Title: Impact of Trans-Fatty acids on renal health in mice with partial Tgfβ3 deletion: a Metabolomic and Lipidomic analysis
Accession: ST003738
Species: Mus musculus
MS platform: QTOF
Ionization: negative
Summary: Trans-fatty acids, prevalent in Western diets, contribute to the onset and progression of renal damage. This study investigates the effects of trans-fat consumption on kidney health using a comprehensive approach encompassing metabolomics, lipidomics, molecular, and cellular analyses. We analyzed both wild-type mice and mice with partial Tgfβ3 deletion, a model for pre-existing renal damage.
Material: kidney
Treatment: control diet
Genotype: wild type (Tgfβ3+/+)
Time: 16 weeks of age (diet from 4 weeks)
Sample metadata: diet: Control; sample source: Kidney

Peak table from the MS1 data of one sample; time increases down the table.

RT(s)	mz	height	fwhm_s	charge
755	877.523	2.1e3	25	-
755	608.038	1.9e3	364	-
755	386.983	1.7e3	265	-
755	196.970	1.1e3	90	-
755	1047.937	1.0e3	413	-
756	737.534	2.2e3	30	-
756	914.470	1.2e3	27	-
756	945.509	1.0e3	29	-
757	799.532	2.0e3	29	-
757	221.975	1.5e3	25	-
757	951.526	1.3e3	27	-
757	256.952	1.2e3	32	-
757	117.932	1.1e3	252	-
759	712.492	2.1e3	20	-
759	211.021	9.5e2	81	-
761	281.966	1.1e3	69	-
762	607.040	2.8e3	362	-
762	99.945	1.1e3	18	-
763	713.495	1.1e3	16	-
763	300.937	1.1e3	256	-
765	265.972	2.9e3	754	-
765	295.993	2.2e3	362	-
765	431.004	1.0e3	10	-
766	874.146	1.5e3	225	-
768	370.003	3.2e3	360	-
768	534.020	2.4e3	360	-
769	769.502	2.4e3	31	-
769	794.534	1.0e3	15	-
769	225.005	9.3e2	18	-
770	597.011	1.2e3	261	-
771	310.965	2.6e3	367	-
772	292.986	1.2e3	8	-
773	870.584	1.0e3	52	-
774	879.088	1.1e3	208	-
775	925.505	1.1e3	19	1
777	444.020	1.4e3	319	-
778	770.526	1.7e3	14	-
778	221.968	1.5e3	7	-
778	878.088	1.4e3	252	-
778	239.905	1.3e3	132	-
